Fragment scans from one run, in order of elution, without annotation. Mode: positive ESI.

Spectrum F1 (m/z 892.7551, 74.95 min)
283.254: 14
423.374: 27
507.680: 31
565.578: 35
566.599: 17
579.611: 28
590.807: 16
591.632: 81
592.569: 100
593.583: 96
603.913: 28
604.621: 49
605.506: 79
606.708: 31
607.659: 40
608.679: 17
617.612: 15
619.026: 29
619.697: 63
620.678: 16
621.625: 50
633.713: 27
636.799: 32
640.313: 21
649.739: 48
857.772: 64
875.068: 52
875.976: 93

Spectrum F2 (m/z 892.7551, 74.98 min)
311.286: 18
563.912: 13
565.184: 19
577.557: 16
579.564: 14
591.630: 38
592.674: 39
593.621: 100
594.798: 15
595.590: 17
604.786: 23
605.592: 23
606.688: 22
607.642: 25
608.670: 33
618.669: 18
619.622: 18
620.649: 23
621.555: 32
632.602: 12
635.348: 17
636.542: 28
640.341: 21
641.356: 12
649.654: 17
858.002: 35
875.242: 47
875.938: 43

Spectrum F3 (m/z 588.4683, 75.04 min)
114.900: 71
128.108: 100
142.124: 96
157.928: 71
197.242: 63
222.243: 68
277.813: 70
332.948: 60
357.903: 66
439.903: 73
525.164: 81

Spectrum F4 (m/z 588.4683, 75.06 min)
128.004: 5
142.060: 66
164.179: 6
177.113: 5
264.938: 5
281.271: 5
295.325: 5
299.360: 5
306.240: 7
346.954: 5
383.459: 8
400.306: 7
455.116: 6
470.558: 5
479.665: 7
490.557: 8
506.668: 7
512.624: 6
528.427: 13
531.457: 7
544.536: 10
546.533: 9
550.149: 11
552.354: 11
553.430: 12
570.566: 100
571.501: 99
572.403: 12

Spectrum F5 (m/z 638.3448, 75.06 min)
109.102: 2
283.268: 4
311.293: 4
337.025: 4
393.091: 8
394.095: 7
410.899: 2
430.329: 2
525.186: 8
526.188: 27
581.247: 17
582.251: 100

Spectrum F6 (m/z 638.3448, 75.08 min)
526.349: 2
581.260: 19
582.232: 100
583.429: 5
619.694: 4
620.666: 14
621.464: 25
622.418: 2

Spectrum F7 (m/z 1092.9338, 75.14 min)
307.942: 8
309.345: 25
310.258: 6
683.611: 13
820.047: 12
825.357: 8
833.657: 12
834.632: 8
835.555: 11
848.121: 11
862.145: 8
878.004: 6
939.795: 11
980.953: 12
1004.274: 12
1022.170: 6
1023.390: 6
1025.247: 6
1031.295: 10
1033.386: 25
1035.252: 14
1057.132: 27
1058.190: 9
1063.891: 13
1074.167: 7
1075.150: 100
1076.132: 25
1076.885: 6

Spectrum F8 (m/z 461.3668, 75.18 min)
85.101: 31
99.088: 36
141.052: 77
149.071: 17
155.124: 51
167.134: 3
289.107: 100
303.169: 76
307.182: 46
321.220: 46
377.243: 6
405.466: 3
418.707: 2
419.367: 4
425.257: 2
433.324: 10
443.408: 15

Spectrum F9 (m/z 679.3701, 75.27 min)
194.203: 4
229.012: 4
292.189: 6
316.228: 4
368.340: 5
398.298: 5
412.341: 5
428.747: 9
463.435: 4
465.563: 6
490.515: 7
496.785: 5
523.556: 5
525.519: 5
535.659: 8
555.642: 5
567.597: 5
569.611: 7
575.456: 5
583.621: 6
595.588: 8
609.469: 5
619.338: 20
623.510: 30
633.784: 6
660.709: 19
661.698: 100
662.588: 47

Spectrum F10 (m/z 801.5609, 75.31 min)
203.212: 6
219.146: 100
549.468: 2
560.321: 2
616.368: 2
727.848: 3
728.552: 6
782.771: 5
783.729: 19
784.526: 20

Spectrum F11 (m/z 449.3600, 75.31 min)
109.102: 14
149.025: 100
150.028: 68
151.030: 28
160.202: 10
167.789: 11
228.225: 12
307.965: 12
334.363: 11

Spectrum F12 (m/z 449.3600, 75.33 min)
86.121: 13
100.100: 18
123.008: 2
141.061: 75
142.096: 49
143.046: 19
149.035: 7
150.003: 6
156.093: 2
207.091: 2
289.079: 28
290.106: 93
291.126: 100
307.252: 6
308.239: 22
309.173: 35
391.211: 3
393.189: 5
396.249: 2
404.715: 2
431.332: 32
432.446: 7

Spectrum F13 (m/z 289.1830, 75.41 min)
107.064: 9
114.069: 3
121.152: 10
125.023: 3
135.043: 4
139.161: 7
146.965: 4
149.099: 5
162.022: 3
167.094: 2
173.125: 8
176.088: 6
179.166: 6
183.178: 4
193.208: 4
205.192: 17
211.246: 3
213.149: 6
217.118: 4
219.833: 3
224.907: 8
229.065: 46
230.090: 21
231.224: 13
243.138: 31
245.074: 8
271.202: 100
272.084: 17

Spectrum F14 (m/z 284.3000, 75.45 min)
96.119: 3
115.051: 3
123.130: 3
127.163: 10
133.143: 3
152.112: 2
158.179: 50
164.211: 4
172.163: 5
184.136: 4
185.151: 2
186.782: 4
223.092: 6
224.154: 7
227.284: 4
228.270: 3
242.187: 4
247.227: 4
248.286: 5
249.262: 50
252.191: 3
256.265: 41
266.231: 29
267.277: 100
268.068: 4

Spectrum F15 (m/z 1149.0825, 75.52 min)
168.133: 36
180.907: 34
406.923: 58
434.957: 98
448.976: 100
449.971: 58
474.006: 100
478.096: 38
480.726: 44
488.026: 51
496.462: 37
510.371: 34
630.737: 45
760.493: 37
816.139: 50
896.501: 70
938.535: 46
1003.061: 36

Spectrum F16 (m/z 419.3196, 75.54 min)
71.086: 19
127.087: 66
137.119: 3
141.139: 15
149.100: 15
167.056: 13
181.102: 2
205.133: 2
239.172: 2
251.102: 3
261.076: 32
271.290: 4
274.009: 3
275.079: 100
275.693: 3
279.181: 10
289.148: 15
293.145: 29
307.318: 4
327.379: 2
329.161: 3
359.085: 6
363.207: 6
377.147: 3
383.423: 4
384.306: 2
401.411: 32
402.285: 6

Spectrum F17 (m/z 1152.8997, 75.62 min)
577.225: 3
985.831: 61
1003.865: 25
1057.871: 38
1075.855: 3
1087.821: 100
1092.190: 2
1093.318: 2
1099.800: 9
1106.047: 4
1117.825: 87
1118.552: 4
1119.478: 5
1134.186: 4
1135.696: 34
1136.702: 4

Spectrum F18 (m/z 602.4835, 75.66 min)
109.102: 87
123.116: 63
130.840: 56
131.983: 52
132.151: 62
138.170: 58
142.124: 61
249.993: 100
310.741: 57
326.837: 62
330.308: 56
556.414: 67

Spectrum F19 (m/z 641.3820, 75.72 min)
97.102: 61
179.858: 57
179.948: 51
195.039: 72
224.125: 66
243.762: 57
272.063: 60
283.264: 100
360.120: 80
398.124: 56
427.933: 58
440.414: 59
539.284: 52

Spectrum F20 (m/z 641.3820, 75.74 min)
194.997: 100
249.276: 8
283.284: 14
367.426: 10
384.434: 7
389.218: 27
446.430: 8
447.376: 8
450.440: 8
459.494: 9
525.611: 10
527.434: 18
531.601: 9
549.615: 9
557.796: 10
571.562: 11
577.657: 8
581.532: 20
585.394: 29
595.504: 7
597.516: 8
605.529: 14
606.493: 29
614.728: 8
622.581: 42
623.675: 69
624.579: 45
633.145: 14

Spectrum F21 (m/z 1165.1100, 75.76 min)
861.875: 18
862.831: 70
863.833: 100
864.662: 2
889.862: 11
890.864: 55
891.872: 93
892.645: 2
918.938: 3
919.908: 7
1147.119: 3
1165.116: 5

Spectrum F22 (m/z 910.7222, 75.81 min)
209.091: 11
334.177: 9
403.061: 14
429.887: 7
446.070: 7
447.396: 7
518.877: 11
556.403: 7
593.452: 10
608.858: 30
609.780: 33
610.620: 10
616.782: 15
636.489: 13
639.540: 10
646.664: 10
658.291: 8
664.374: 10
684.820: 10
701.331: 12
758.851: 11
799.441: 10
812.968: 9
850.895: 27
852.869: 14
866.850: 7
886.445: 18
892.888: 100

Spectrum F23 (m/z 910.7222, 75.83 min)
283.272: 15
514.182: 8
545.068: 11
555.670: 12
579.394: 7
594.620: 5
608.753: 44
609.734: 28
622.759: 5
627.846: 13
636.810: 10
637.690: 10
648.663: 10
650.658: 19
657.474: 8
660.540: 15
662.568: 18
664.809: 7
665.675: 18
700.879: 7
713.286: 7
740.670: 7
788.962: 6
808.705: 7
865.334: 22
875.226: 8
892.916: 100
893.646: 8

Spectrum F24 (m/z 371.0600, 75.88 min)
116.969: 13
159.016: 3
192.899: 2
195.038: 100
268.953: 8
311.000: 10
329.010: 13
353.047: 4
371.058: 7

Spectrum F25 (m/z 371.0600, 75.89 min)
111.123: 2
128.965: 10
147.044: 10
195.010: 19
241.186: 8
259.205: 34
260.079: 2
269.025: 3
295.012: 11
310.990: 8
328.994: 100
353.046: 19
355.083: 26

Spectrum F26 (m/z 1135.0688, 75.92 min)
833.817: 64
861.780: 100
862.669: 2
889.823: 18
1117.112: 4

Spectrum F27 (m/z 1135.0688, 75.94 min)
833.840: 57
861.873: 100
862.792: 2
889.931: 18
1117.200: 3

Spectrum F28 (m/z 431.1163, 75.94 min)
98.985: 100
195.040: 3
208.955: 12
210.952: 6
311.294: 3
316.930: 11
361.032: 4
413.082: 5
426.709: 2

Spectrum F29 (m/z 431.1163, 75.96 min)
123.118: 3
125.169: 8
129.033: 2
161.058: 2
209.071: 6
210.987: 8
237.134: 32
259.258: 2
273.253: 4
312.376: 3
313.304: 2
318.995: 59
319.976: 3
320.934: 100
342.108: 3
343.069: 12
347.148: 7
349.265: 2
358.289: 2
369.374: 4
371.234: 6
372.227: 3
375.254: 18
388.330: 3
389.145: 3
413.303: 47
414.189: 9

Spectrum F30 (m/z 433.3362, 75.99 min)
85.094: 40
99.098: 15
127.087: 56
141.101: 58
148.986: 22
209.008: 4
211.010: 3
275.113: 100
289.119: 78
293.146: 31
307.196: 26
318.970: 6
320.909: 37
322.989: 22
345.194: 3
349.337: 2
377.183: 3
390.119: 3
414.497: 2
415.423: 10
416.346: 10

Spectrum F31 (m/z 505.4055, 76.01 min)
123.156: 5
139.139: 2
209.124: 5
235.209: 4
253.119: 10
279.297: 3
283.138: 4
285.119: 5
295.260: 2
309.314: 6
311.301: 4
321.114: 4
323.045: 4
361.250: 4
380.298: 3
393.406: 3
399.430: 3
445.462: 2
447.753: 4
449.403: 4
462.498: 3
463.423: 3
471.541: 14
478.387: 9
487.494: 55
488.463: 39
489.415: 5
505.411: 100

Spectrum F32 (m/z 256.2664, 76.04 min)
116.105: 6
125.021: 16
127.113: 6
128.096: 6
134.062: 4
137.162: 13
142.144: 9
152.085: 4
153.042: 3
158.158: 9
176.853: 3
179.987: 23
181.121: 5
185.226: 4
186.103: 6
192.096: 11
194.150: 3
196.098: 26
197.147: 15
199.180: 4
200.095: 4
210.215: 8
214.275: 7
220.257: 17
224.161: 7
228.243: 35
238.163: 100
239.231: 51

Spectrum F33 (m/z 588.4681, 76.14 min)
128.108: 64
142.124: 100
154.978: 54
156.886: 50
159.969: 50
161.201: 60
230.762: 58
232.747: 63
260.066: 53
418.218: 53

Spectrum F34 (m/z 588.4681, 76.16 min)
128.156: 18
142.135: 91
156.028: 14
166.178: 7
240.147: 9
360.335: 7
384.178: 8
405.404: 7
426.258: 9
441.504: 7
446.994: 23
448.223: 10
461.243: 13
475.170: 8
476.120: 12
485.354: 8
489.275: 7
512.523: 10
514.233: 9
528.374: 18
532.453: 7
552.566: 12
553.436: 31
554.686: 15
561.226: 10
570.376: 91
571.602: 100
580.139: 7

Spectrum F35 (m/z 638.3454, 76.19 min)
337.026: 4
338.027: 3
393.090: 11
394.094: 7
525.185: 12
526.188: 26
581.247: 11
582.251: 100

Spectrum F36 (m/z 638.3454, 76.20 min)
526.192: 3
581.229: 18
582.265: 100
583.345: 5
619.670: 5
620.534: 5
621.426: 24

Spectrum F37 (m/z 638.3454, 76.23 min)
387.023: 2
526.308: 4
581.244: 17
582.260: 100
583.259: 6
620.523: 4
621.535: 23

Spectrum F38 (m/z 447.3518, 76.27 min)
85.077: 25
99.124: 19
141.062: 70
149.042: 7
289.074: 100
307.160: 34

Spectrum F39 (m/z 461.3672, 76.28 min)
85.083: 23
99.063: 39
141.090: 74
148.990: 11
155.204: 52
288.006: 3
289.130: 100
303.110: 84
307.252: 41
321.167: 37
425.202: 4
443.530: 11
444.484: 3

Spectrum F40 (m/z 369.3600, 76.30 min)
109.053: 15
135.071: 55
147.101: 45
149.102: 30
161.106: 69
163.155: 18
165.189: 15
175.111: 36
189.114: 35
203.122: 56
205.169: 19
215.223: 45
217.188: 23
219.268: 35
229.146: 27
233.182: 70
243.168: 100
245.257: 17
247.186: 20
257.190: 64
259.202: 54
271.184: 17
273.269: 38
285.251: 16
287.252: 69
313.340: 22
327.181: 22
351.173: 21

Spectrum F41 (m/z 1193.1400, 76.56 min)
889.890: 10
890.940: 66
891.893: 100
892.724: 5
917.875: 4
918.949: 23
919.982: 40
1175.358: 2

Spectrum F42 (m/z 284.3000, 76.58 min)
113.120: 2
127.141: 4
158.150: 32
187.121: 2
214.216: 4
222.998: 4
224.226: 4
228.288: 4
242.199: 2
247.312: 4
249.260: 45
256.268: 31
257.005: 4
266.265: 31
267.266: 100

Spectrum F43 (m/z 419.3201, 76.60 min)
127.142: 73
141.127: 20
148.974: 34
167.068: 7
195.146: 5
236.970: 4
247.118: 5
249.159: 3
261.098: 33
263.147: 5
269.272: 4
274.010: 10
275.130: 100
279.081: 7
289.003: 18
293.190: 35
303.262: 6
307.224: 4
328.177: 4
331.214: 5
349.981: 5
359.119: 5
363.079: 4
383.161: 3
384.090: 9
391.254: 9
401.442: 27
402.248: 8

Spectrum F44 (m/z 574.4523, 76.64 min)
128.107: 100
184.042: 8
243.996: 11
286.038: 9
292.211: 11
296.117: 8
336.178: 8
376.956: 9
388.422: 10
414.191: 10
433.675: 13
447.360: 16
461.387: 8
476.461: 15
488.537: 10
501.463: 9
514.451: 16
515.218: 21
516.514: 9
517.665: 8
522.592: 9
532.471: 16
539.303: 20
540.572: 24
544.324: 9
546.452: 11
556.494: 78
557.425: 48

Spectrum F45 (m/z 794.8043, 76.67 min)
269.184: 6
325.289: 11
353.386: 19
367.389: 7
395.412: 6
423.437: 11
465.453: 7
479.563: 21
493.422: 5
495.526: 17
507.598: 23
509.549: 22
521.476: 57
522.545: 7
523.577: 100
535.529: 53
537.478: 9
549.606: 42
551.572: 11
563.510: 14
653.716: 8
698.852: 7
718.537: 6
741.635: 7
752.528: 6
756.784: 5
776.826: 21
777.818: 15

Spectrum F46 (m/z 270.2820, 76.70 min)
158.121: 100
158.872: 4
210.173: 5
212.223: 3
224.226: 2
228.245: 4
234.233: 5
242.216: 2
252.202: 28
253.202: 8
270.279: 20

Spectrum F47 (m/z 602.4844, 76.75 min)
97.040: 83
130.003: 77
154.893: 100
371.306: 73
543.150: 82

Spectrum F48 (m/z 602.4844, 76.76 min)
156.176: 15
169.109: 5
292.051: 7
333.368: 8
334.168: 5
339.328: 5
346.071: 7
357.380: 5
371.285: 8
391.343: 7
451.519: 7
458.412: 7
462.264: 6
476.311: 20
496.435: 6
516.040: 6
542.349: 6
546.665: 11
555.519: 9
558.579: 9
566.577: 18
567.579: 14
568.808: 7
570.026: 7
584.601: 100
585.469: 64
586.256: 6
594.622: 10

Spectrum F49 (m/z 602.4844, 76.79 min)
142.105: 7
145.150: 6
156.192: 33
212.076: 8
223.123: 9
253.276: 10
291.894: 18
307.182: 6
344.180: 6
362.430: 6
385.424: 7
394.450: 12
414.304: 17
448.524: 11
452.464: 9
461.197: 12
462.199: 16
499.503: 6
543.526: 8
544.468: 8
545.699: 8
552.609: 7
555.320: 8
567.394: 32
568.744: 29
574.631: 9
584.405: 67
585.432: 100

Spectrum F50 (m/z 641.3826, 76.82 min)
117.101: 61
147.114: 58
168.084: 61
177.167: 54
180.031: 53
195.036: 81
196.131: 60
229.937: 59
283.265: 100
328.844: 51
343.839: 51
350.291: 61
426.256: 72
557.471: 59
638.727: 53

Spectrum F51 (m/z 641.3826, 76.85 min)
194.966: 100
225.187: 8
267.316: 8
283.293: 19
318.321: 8
359.185: 11
365.416: 11
421.694: 9
425.446: 9
432.704: 10
445.491: 14
449.440: 8
514.438: 8
515.657: 8
517.728: 8
543.442: 9
561.350: 10
571.063: 9
581.504: 23
583.387: 10
585.624: 9
597.322: 7
598.992: 9
606.480: 19
607.690: 11
622.531: 33
623.446: 71
624.422: 40

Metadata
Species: Mus musculus
Instrument: LTQ Orbitrap Velos
Preparation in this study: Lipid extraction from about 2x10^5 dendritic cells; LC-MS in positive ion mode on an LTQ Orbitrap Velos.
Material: dendritic cells
Method: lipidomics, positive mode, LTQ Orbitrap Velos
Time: 4 h
Treatment: West Nile virus wild type (WNV-NY)
Dataset: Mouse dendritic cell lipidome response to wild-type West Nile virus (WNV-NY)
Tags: omics, proteomics, West Nile virus
Accession: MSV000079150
